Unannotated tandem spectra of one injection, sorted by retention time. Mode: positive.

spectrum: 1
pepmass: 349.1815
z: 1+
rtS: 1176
mz_values: [51.025, 57.071, 67.055, 69.046, 81.071, 83.086, 95.086, 97.102, 105.058, 109.102, 133.086, 140.081, 209.893, 219.958, 265.029, 349.182]
intensity_values: [8, 23, 17, 22, 16, 12, 17, 11, 10, 10, 11, 9, 11, 12, 11, 100]

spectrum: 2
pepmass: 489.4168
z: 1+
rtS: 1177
mz_values: [135.030, 137.009, 151.025, 153.004, 153.040, 155.019, 167.019, 169.035, 171.014, 185.030, 219.124, 227.201, 228.204, 235.118, 237.134, 253.129, 405.322, 471.404, 489.416]
intensity_values: [8, 2, 30, 6, 36, 3, 53, 47, 7, 60, 5, 5, 5, 5, 44, 8, 24, 9, 100]

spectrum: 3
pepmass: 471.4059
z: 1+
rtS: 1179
mz_values: [135.030, 137.009, 151.024, 153.004, 153.040, 155.019, 167.019, 169.035, 171.014, 185.030, 219.123, 227.201, 235.118, 237.134, 253.129, 405.322, 471.405]
intensity_values: [8, 3, 30, 7, 52, 4, 54, 76, 11, 100, 6, 4, 6, 59, 9, 25, 6]

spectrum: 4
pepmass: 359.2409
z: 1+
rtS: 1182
mz_values: [57.071, 71.086, 75.027, 89.060, 93.037, 109.032, 117.074, 131.089, 162.805, 164.931, 217.089, 313.293, 345.319, 359.241]
intensity_values: [1, 2, 5, 1, 31, 3, 2, 1, 1, 1, 2, 2, 10, 100]

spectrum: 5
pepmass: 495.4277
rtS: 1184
mz_values: [69.045, 139.005, 153.004, 154.003, 155.000, 156.000, 157.016, 157.023, 171.014, 172.013, 173.011, 174.010, 223.100, 225.115, 227.022, 240.114, 241.109, 242.114, 393.308, 394.307, 460.389, 478.402]
intensity_values: [3, 3, 6, 6, 33, 3, 16, 2, 12, 15, 88, 12, 5, 7, 3, 5, 13, 10, 2, 12, 8, 100]

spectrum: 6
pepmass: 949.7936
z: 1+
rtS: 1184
mz_values: [153.004, 155.019, 171.014, 179.787, 214.986, 223.118, 227.201, 229.002, 239.103, 239.113, 311.063, 391.307, 431.225, 468.844, 475.401, 484.754, 601.487, 684.051, 727.788, 757.878, 769.679, 882.501]
intensity_values: [26, 24, 100, 3, 6, 5, 4, 14, 3, 24, 3, 12, 3, 3, 74, 3, 15, 3, 3, 3, 13, 3]

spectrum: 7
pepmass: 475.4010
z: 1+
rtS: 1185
mz_values: [137.009, 153.004, 154.003, 155.019, 171.014, 172.013, 185.030, 221.103, 223.118, 239.113, 391.307, 457.389, 475.400]
intensity_values: [8, 29, 2, 24, 100, 4, 2, 6, 8, 22, 11, 2, 24]

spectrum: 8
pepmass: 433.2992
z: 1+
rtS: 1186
mz_values: [165.040, 167.056, 183.051, 196.976, 197.012, 198.991, 210.991, 213.007, 214.986, 229.002, 230.981, 232.997, 247.012, 248.992, 267.090, 281.106, 283.085, 297.101, 299.080, 351.185, 419.338, 433.299]
intensity_values: [3, 6, 4, 4, 21, 14, 5, 34, 45, 100, 8, 10, 16, 4, 19, 19, 14, 9, 7, 3, 6, 56]

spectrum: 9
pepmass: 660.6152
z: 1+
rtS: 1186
mz_values: [137.009, 153.004, 155.019, 171.014, 227.201, 391.307, 407.302, 625.579, 643.590]
intensity_values: [6, 29, 21, 100, 2, 26, 2, 4, 32]

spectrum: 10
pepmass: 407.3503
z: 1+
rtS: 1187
mz_values: [55.051, 57.071, 64.954, 67.055, 69.071, 71.086, 81.071, 95.086, 97.102, 105.033, 109.101, 111.849, 274.904, 283.264, 284.267, 407.350]
intensity_values: [4, 13, 4, 7, 8, 10, 11, 14, 9, 6, 7, 6, 7, 7, 9, 100]

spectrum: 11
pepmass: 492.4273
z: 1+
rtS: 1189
mz_values: [121.014, 137.009, 153.004, 155.019, 171.014, 221.103, 223.118, 239.113, 391.306, 407.302, 457.389, 475.401]
intensity_values: [2, 19, 69, 23, 100, 9, 13, 34, 19, 2, 8, 92]

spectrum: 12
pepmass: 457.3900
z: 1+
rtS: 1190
mz_values: [137.009, 153.004, 155.019, 171.014, 221.103, 223.118, 239.113, 391.306]
intensity_values: [6, 24, 19, 100, 3, 6, 14, 6]

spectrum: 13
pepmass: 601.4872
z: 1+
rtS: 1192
mz_values: [175.073, 194.997, 196.976, 197.012, 198.991, 210.991, 213.007, 214.986, 229.002, 230.981, 232.997, 247.012, 248.991, 267.090, 281.106, 283.085, 297.101, 299.080, 435.278, 471.345, 486.368, 601.487]
intensity_values: [4, 2, 3, 18, 11, 5, 31, 41, 100, 8, 10, 13, 3, 9, 9, 8, 4, 3, 2, 2, 4, 53]

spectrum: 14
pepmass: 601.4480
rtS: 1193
mz_values: [175.074, 194.996, 196.976, 197.012, 198.991, 210.991, 213.007, 214.986, 229.002, 230.982, 232.997, 247.012, 248.992, 267.090, 281.106, 283.085, 297.101, 299.080, 435.278, 471.346, 486.369, 601.444]
intensity_values: [8, 3, 3, 21, 14, 7, 29, 47, 100, 8, 8, 14, 2, 9, 10, 7, 5, 6, 3, 6, 8, 18]

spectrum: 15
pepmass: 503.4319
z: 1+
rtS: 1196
mz_values: [135.029, 137.009, 151.024, 153.004, 153.040, 167.019, 169.035, 171.014, 185.030, 219.123, 235.118, 237.134, 253.129, 405.322, 471.404, 489.416]
intensity_values: [9, 2, 35, 4, 33, 57, 57, 3, 63, 8, 6, 50, 7, 27, 12, 100]

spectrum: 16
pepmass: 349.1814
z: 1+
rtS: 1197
mz_values: [57.071, 69.045, 71.086, 81.071, 85.102, 95.086, 97.102, 109.102, 130.036, 168.889, 220.034, 243.758, 286.894, 309.230, 349.183]
intensity_values: [4, 6, 6, 6, 6, 6, 4, 6, 3, 3, 4, 4, 5, 4, 100]

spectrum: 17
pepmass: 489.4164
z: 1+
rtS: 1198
mz_values: [135.030, 137.009, 151.024, 153.004, 153.040, 155.019, 167.019, 169.035, 171.015, 185.030, 219.123, 235.118, 237.134, 253.129, 405.322, 471.404, 489.416]
intensity_values: [9, 2, 26, 4, 32, 2, 44, 52, 8, 57, 5, 4, 42, 6, 24, 9, 100]

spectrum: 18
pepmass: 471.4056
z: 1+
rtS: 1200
mz_values: [135.029, 137.009, 151.024, 153.004, 153.040, 155.019, 167.019, 169.035, 171.014, 185.030, 219.123, 235.118, 237.134, 253.129, 405.322, 471.402]
intensity_values: [8, 2, 30, 7, 54, 3, 53, 77, 13, 100, 6, 6, 55, 8, 25, 5]

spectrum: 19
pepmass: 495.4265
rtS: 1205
mz_values: [69.046, 139.006, 153.004, 154.003, 155.001, 156.000, 157.016, 171.014, 172.013, 173.011, 174.010, 223.100, 225.115, 240.114, 241.109, 242.113, 283.264, 393.305, 394.307, 460.392, 478.402]
intensity_values: [3, 3, 6, 7, 33, 3, 21, 20, 19, 100, 16, 3, 7, 3, 15, 9, 6, 2, 15, 7, 98]

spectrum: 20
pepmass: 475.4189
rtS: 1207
mz_values: [137.009, 153.004, 155.019, 171.014, 172.013, 221.103, 223.063, 223.119, 239.113, 391.307]
intensity_values: [7, 32, 23, 100, 5, 6, 2, 7, 22, 10]

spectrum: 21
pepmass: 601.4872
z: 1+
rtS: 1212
mz_values: [194.996, 196.976, 197.012, 198.991, 210.991, 213.007, 214.986, 229.002, 230.981, 232.997, 247.012, 248.992, 267.091, 281.106, 283.085, 297.101, 299.080, 435.278, 601.488]
intensity_values: [2, 3, 17, 13, 5, 34, 44, 100, 9, 9, 11, 4, 8, 11, 6, 5, 4, 2, 52]

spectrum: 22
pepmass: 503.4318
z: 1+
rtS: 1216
mz_values: [135.029, 137.009, 151.024, 153.004, 153.040, 167.019, 169.035, 171.014, 185.030, 219.123, 235.118, 237.134, 253.129, 405.322, 471.405, 489.416]
intensity_values: [10, 3, 39, 5, 36, 56, 53, 4, 59, 7, 6, 47, 7, 27, 9, 100]

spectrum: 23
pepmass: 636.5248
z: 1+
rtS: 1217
mz_values: [73.066, 89.060, 95.075, 197.012, 198.991, 213.007, 214.986, 227.201, 229.002, 230.981, 232.995, 247.013, 255.231, 267.090, 267.226, 281.106, 283.085, 297.101, 312.302, 407.344, 440.944, 601.487]
intensity_values: [4, 18, 3, 19, 15, 17, 29, 4, 93, 4, 7, 5, 4, 6, 4, 12, 5, 4, 4, 4, 3, 100]

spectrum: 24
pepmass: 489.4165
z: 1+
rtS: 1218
mz_values: [135.029, 137.009, 151.024, 153.004, 153.040, 167.019, 169.035, 171.014, 185.030, 219.124, 235.119, 237.134, 253.129, 405.322, 471.403, 489.416]
intensity_values: [10, 2, 35, 7, 36, 44, 53, 6, 55, 5, 5, 40, 6, 27, 11, 100]

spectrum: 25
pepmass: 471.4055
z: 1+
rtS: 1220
mz_values: [135.029, 137.009, 151.024, 153.004, 153.040, 155.019, 167.019, 169.035, 171.014, 185.030, 219.123, 235.118, 237.134, 253.129, 405.322, 471.403]
intensity_values: [8, 3, 35, 7, 51, 3, 54, 76, 13, 100, 5, 5, 46, 8, 24, 5]

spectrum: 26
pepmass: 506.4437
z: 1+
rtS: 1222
mz_values: [151.024, 153.021, 153.040, 155.037, 167.019, 169.016, 169.035, 171.014, 171.032, 185.030, 186.030, 187.027, 188.026, 237.134, 239.130, 240.133, 405.322, 408.323, 471.405, 474.407, 489.416, 492.418]
intensity_values: [10, 12, 13, 19, 19, 20, 22, 7, 34, 30, 8, 41, 6, 22, 19, 10, 12, 15, 9, 10, 55, 100]

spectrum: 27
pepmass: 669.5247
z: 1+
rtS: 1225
mz_values: [54.990, 64.886, 69.046, 87.025, 128.172, 135.822, 144.812, 165.088, 167.933, 176.187, 191.010, 199.986, 213.008, 214.987, 229.002, 243.066, 339.229, 397.778, 471.065, 507.417, 516.342, 669.528]
intensity_values: [5, 5, 36, 5, 5, 6, 5, 5, 6, 6, 6, 5, 7, 13, 12, 6, 70, 6, 6, 100, 6, 68]

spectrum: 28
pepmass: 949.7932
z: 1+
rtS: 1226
mz_values: [89.060, 107.077, 137.008, 153.004, 155.019, 171.014, 182.034, 189.217, 192.192, 213.007, 214.986, 221.103, 223.118, 229.002, 239.113, 252.835, 391.307, 425.776, 457.386, 475.401, 601.488, 769.675]
intensity_values: [3, 2, 3, 24, 18, 100, 2, 2, 2, 2, 5, 3, 8, 14, 21, 2, 21, 2, 3, 78, 17, 17]

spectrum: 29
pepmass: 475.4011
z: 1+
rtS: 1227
mz_values: [137.009, 149.024, 153.004, 155.019, 171.014, 172.013, 221.103, 223.118, 239.113, 391.306, 475.400]
intensity_values: [6, 6, 34, 20, 100, 5, 5, 6, 20, 12, 23]

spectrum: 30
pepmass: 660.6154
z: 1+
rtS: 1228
mz_values: [137.009, 153.004, 155.019, 171.014, 227.201, 391.307, 407.302, 625.581, 643.589]
intensity_values: [9, 38, 23, 100, 2, 35, 4, 4, 41]

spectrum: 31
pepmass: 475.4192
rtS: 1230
mz_values: [137.009, 149.024, 153.004, 155.019, 171.014, 172.014, 221.103, 223.118, 239.113, 391.307]
intensity_values: [7, 6, 31, 20, 100, 4, 4, 8, 17, 12]

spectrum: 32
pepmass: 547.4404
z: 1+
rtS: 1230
mz_values: [69.046, 73.048, 193.013, 209.048, 211.064, 229.002, 293.142, 295.158, 305.139, 461.330, 547.440]
intensity_values: [2, 2, 3, 100, 2, 3, 19, 2, 6, 11, 21]

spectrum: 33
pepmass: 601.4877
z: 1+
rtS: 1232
mz_values: [89.060, 96.916, 144.916, 145.909, 197.012, 198.991, 210.991, 213.007, 214.986, 229.002, 230.981, 232.997, 247.013, 267.090, 281.105, 283.086, 295.805, 299.080, 354.190, 441.764, 441.877, 601.488]
intensity_values: [5, 3, 2, 3, 19, 12, 5, 29, 39, 100, 3, 9, 12, 5, 10, 3, 2, 5, 3, 3, 3, 62]

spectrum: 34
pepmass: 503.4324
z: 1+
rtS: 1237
mz_values: [135.029, 151.024, 153.004, 153.040, 155.020, 167.019, 169.035, 171.014, 185.030, 219.124, 235.118, 237.134, 253.129, 405.322, 471.405, 489.416]
intensity_values: [7, 26, 3, 39, 2, 45, 61, 6, 76, 6, 4, 45, 7, 26, 10, 100]

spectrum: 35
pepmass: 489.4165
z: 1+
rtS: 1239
mz_values: [69.046, 135.029, 137.008, 151.024, 153.003, 153.040, 155.019, 167.019, 169.035, 171.015, 185.030, 212.941, 219.123, 235.118, 237.134, 253.129, 405.322, 471.404, 489.416]
intensity_values: [1, 2, 2, 22, 2, 37, 1, 35, 56, 10, 65, 1, 8, 3, 45, 7, 27, 6, 100]

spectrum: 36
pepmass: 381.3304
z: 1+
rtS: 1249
mz_values: [121.899, 129.048, 131.028, 145.043, 183.909, 205.015, 261.748, 347.288, 348.700, 363.319, 365.299, 366.939, 381.330]
intensity_values: [1, 12, 1, 15, 1, 1, 1, 1, 1, 6, 3, 1, 100]

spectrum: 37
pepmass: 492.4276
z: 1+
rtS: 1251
mz_values: [72.918, 79.028, 99.864, 137.009, 153.004, 155.019, 171.014, 177.831, 194.774, 209.064, 216.929, 221.102, 223.118, 239.113, 391.307, 419.893, 475.401]
intensity_values: [2, 2, 3, 3, 31, 22, 100, 3, 3, 3, 2, 3, 3, 28, 13, 3, 74]

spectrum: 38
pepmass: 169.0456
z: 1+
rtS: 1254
mz_values: [104.964, 109.065, 113.019, 122.942, 130.982, 136.954, 137.019, 144.998, 154.936, 155.030]
intensity_values: [4, 3, 3, 3, 4, 3, 17, 18, 5, 100]

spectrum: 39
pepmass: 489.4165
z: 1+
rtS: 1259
mz_values: [68.965, 151.025, 153.040, 167.020, 169.035, 184.117, 185.030, 237.134, 405.322, 416.118, 471.403, 489.416]
intensity_values: [5, 24, 34, 27, 45, 6, 66, 31, 35, 9, 15, 100]

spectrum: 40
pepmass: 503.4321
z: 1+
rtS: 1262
mz_values: [62.962, 82.078, 85.963, 134.047, 151.024, 153.040, 167.020, 169.035, 171.015, 185.030, 186.140, 199.876, 235.118, 237.134, 244.233, 253.129, 405.322, 489.417]
intensity_values: [5, 6, 5, 6, 29, 33, 43, 64, 6, 97, 6, 6, 6, 59, 6, 9, 21, 100]

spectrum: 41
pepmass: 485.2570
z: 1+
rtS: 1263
mz_values: [67.046, 75.936, 90.098, 150.969, 155.016, 156.995, 175.006, 199.006, 217.016, 218.996, 223.101, 232.888, 239.053, 242.996, 261.006, 298.760, 331.121, 373.131]
intensity_values: [5, 4, 4, 5, 9, 6, 7, 69, 58, 17, 5, 5, 5, 11, 100, 4, 6, 26]

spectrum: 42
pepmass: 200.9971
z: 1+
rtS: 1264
mz_values: [56.966, 98.976, 114.055, 116.986, 118.968, 130.982, 132.958, 133.991, 134.997, 144.998, 150.969, 154.942, 155.030, 159.970, 168.968, 168.998, 172.953, 175.002, 177.981, 186.978, 187.008, 189.017]
intensity_values: [3, 16, 6, 8, 16, 9, 3, 10, 2, 98, 3, 3, 8, 18, 6, 19, 3, 7, 36, 3, 100, 7]

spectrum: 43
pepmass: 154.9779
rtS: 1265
mz_values: [63.929, 68.963, 69.962, 71.941, 82.948, 90.904, 106.947, 110.988, 110.993, 112.958, 113.951, 122.930, 122.942, 130.963, 131.962, 132.958, 137.019, 140.940, 140.953, 148.974, 149.972, 154.977]
intensity_values: [2, 3, 9, 3, 5, 10, 3, 2, 3, 6, 6, 5, 14, 9, 100, 2, 8, 6, 7, 5, 71, 6]

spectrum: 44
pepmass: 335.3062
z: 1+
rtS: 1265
mz_values: [54.030, 69.045, 98.976, 116.864, 116.986, 149.024, 151.024, 153.040, 167.019, 169.035, 185.030, 191.810, 237.135, 248.938, 270.942, 274.974, 288.952, 306.965, 320.975, 321.228, 335.306]
intensity_values: [1, 10, 9, 1, 3, 2, 2, 2, 5, 3, 7, 1, 10, 1, 3, 2, 9, 1, 1, 13, 100]

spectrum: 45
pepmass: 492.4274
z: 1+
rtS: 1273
mz_values: [106.036, 137.009, 153.004, 155.019, 171.014, 221.103, 223.118, 239.114, 241.865, 271.133, 335.874, 391.307, 424.779, 446.878, 457.387, 475.401, 475.834, 492.422]
intensity_values: [2, 5, 34, 16, 100, 5, 11, 22, 3, 3, 2, 13, 2, 3, 8, 85, 3, 4]

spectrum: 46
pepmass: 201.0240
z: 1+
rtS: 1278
mz_values: [98.976, 118.968, 126.987, 130.982, 133.991, 144.998, 154.965, 159.971, 168.998, 172.953, 175.002, 177.981, 187.008, 189.018]
intensity_values: [2, 7, 2, 9, 3, 92, 2, 4, 20, 2, 2, 12, 100, 2]

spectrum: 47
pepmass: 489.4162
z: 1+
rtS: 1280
mz_values: [135.029, 151.024, 153.003, 153.040, 167.019, 169.035, 171.014, 185.030, 219.123, 234.139, 235.118, 237.134, 253.129, 284.282, 295.767, 323.120, 405.322, 471.405, 489.416]
intensity_values: [7, 18, 2, 39, 39, 74, 4, 74, 8, 2, 7, 65, 10, 2, 2, 2, 28, 12, 100]

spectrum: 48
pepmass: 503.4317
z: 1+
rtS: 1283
mz_values: [122.037, 135.029, 151.024, 153.040, 167.019, 169.035, 185.030, 227.764, 237.134, 291.831, 299.062, 405.322, 471.405, 481.716, 489.416]
intensity_values: [5, 4, 24, 33, 34, 31, 47, 4, 27, 3, 7, 17, 7, 4, 100]

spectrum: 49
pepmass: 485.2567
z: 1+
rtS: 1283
mz_values: [50.917, 57.071, 57.917, 69.016, 71.086, 155.016, 156.995, 160.967, 199.006, 217.016, 218.995, 242.996, 257.955, 261.006, 325.254, 331.120, 373.131, 381.028, 386.724, 467.258, 469.083]
intensity_values: [2, 6, 2, 3, 5, 7, 5, 3, 56, 61, 24, 14, 4, 100, 3, 6, 33, 3, 3, 3, 3]

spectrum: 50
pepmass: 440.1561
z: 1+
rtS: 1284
mz_values: [57.071, 70.888, 91.909, 103.071, 115.884, 203.052, 256.943, 341.765, 357.207, 381.082, 383.097, 403.124, 408.128, 421.135, 426.141]
intensity_values: [7, 6, 6, 6, 6, 7, 6, 6, 13, 14, 46, 91, 12, 70, 100]

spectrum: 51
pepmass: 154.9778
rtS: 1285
mz_values: [68.963, 69.962, 71.941, 90.904, 110.993, 111.969, 112.958, 113.020, 113.951, 122.930, 122.942, 130.963, 130.982, 131.962, 132.959, 137.019, 140.940, 140.953, 141.014, 148.974, 149.972, 154.977]
intensity_values: [3, 10, 3, 5, 5, 2, 2, 3, 6, 3, 5, 12, 4, 100, 2, 27, 3, 2, 3, 9, 67, 6]

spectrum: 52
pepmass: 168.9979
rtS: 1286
mz_values: [113.020, 116.967, 127.035, 130.982, 132.959, 137.019, 144.998, 150.969, 154.908, 155.030]
intensity_values: [2, 3, 4, 15, 3, 20, 58, 2, 5, 100]

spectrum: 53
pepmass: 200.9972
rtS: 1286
mz_values: [116.967, 118.968, 130.982, 133.991, 144.998, 159.970, 168.998, 177.981, 187.008]
intensity_values: [2, 4, 7, 2, 87, 3, 19, 7, 100]

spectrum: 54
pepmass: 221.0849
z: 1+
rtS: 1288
mz_values: [73.048, 91.058, 98.976, 111.081, 116.964, 132.959, 134.974, 142.997, 146.974, 156.978, 174.988, 179.000, 188.977, 188.985, 193.159, 206.988, 221.085]
intensity_values: [96, 100, 5, 4, 7, 6, 5, 6, 21, 4, 4, 23, 3, 8, 3, 9, 52]

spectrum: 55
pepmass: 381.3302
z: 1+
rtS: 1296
mz_values: [77.020, 93.113, 129.048, 131.028, 145.043, 211.045, 224.784, 307.855, 347.290, 363.318, 365.297, 381.330]
intensity_values: [2, 2, 15, 2, 14, 3, 2, 2, 3, 3, 2, 100]

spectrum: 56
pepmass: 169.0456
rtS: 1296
mz_values: [80.946, 116.967, 130.982, 132.959, 137.019, 144.998, 150.969, 154.908, 155.030]
intensity_values: [3, 6, 24, 6, 11, 100, 6, 4, 56]

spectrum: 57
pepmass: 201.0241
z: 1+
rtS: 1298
mz_values: [116.967, 118.968, 126.987, 130.982, 144.998, 159.970, 168.998, 177.981, 187.008]
intensity_values: [3, 2, 2, 9, 96, 2, 22, 4, 100]

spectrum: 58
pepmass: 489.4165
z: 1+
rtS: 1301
mz_values: [91.939, 112.963, 151.024, 152.180, 153.040, 167.019, 169.035, 185.030, 237.134, 253.161, 405.322, 471.406, 489.416]
intensity_values: [3, 4, 23, 4, 36, 39, 50, 65, 37, 4, 26, 5, 100]

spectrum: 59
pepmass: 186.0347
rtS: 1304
mz_values: [68.963, 70.943, 82.948, 102.969, 109.990, 111.969, 121.008, 123.975, 128.000, 129.986, 130.963, 144.002, 144.948, 148.974, 153.979, 161.973, 162.959, 163.018, 167.965, 168.002, 171.990, 181.029]
intensity_values: [9, 5, 5, 5, 53, 5, 3, 10, 9, 6, 73, 36, 5, 47, 100, 4, 4, 37, 15, 5, 61, 28]

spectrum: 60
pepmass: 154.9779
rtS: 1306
mz_values: [68.963, 69.962, 72.938, 90.904, 109.102, 110.993, 111.969, 113.020, 113.951, 113.964, 116.967, 122.942, 130.963, 130.982, 131.962, 132.959, 137.019, 140.961, 148.974, 149.972, 150.969, 154.978]
intensity_values: [3, 8, 2, 2, 3, 4, 3, 2, 6, 3, 3, 2, 9, 20, 100, 3, 20, 2, 7, 68, 3, 5]

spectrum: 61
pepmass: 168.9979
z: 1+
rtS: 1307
mz_values: [80.946, 116.967, 130.982, 132.958, 137.019, 144.998, 150.969, 155.030]
intensity_values: [2, 5, 21, 5, 6, 100, 5, 23]

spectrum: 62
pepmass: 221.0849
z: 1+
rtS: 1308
mz_values: [53.039, 73.048, 91.058, 111.081, 116.964, 132.958, 142.997, 146.974, 163.018, 164.985, 175.148, 179.001, 188.985, 193.159, 206.989, 221.085]
intensity_values: [3, 91, 100, 7, 6, 5, 6, 28, 4, 7, 3, 22, 14, 3, 5, 41]

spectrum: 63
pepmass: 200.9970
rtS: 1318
mz_values: [116.967, 118.968, 126.987, 130.982, 144.998, 168.998, 177.981, 187.008]
intensity_values: [3, 2, 2, 9, 90, 20, 5, 100]

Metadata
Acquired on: Q Exactive
Run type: blank
Dataset: Tiny Earth JGI strains Batch 1
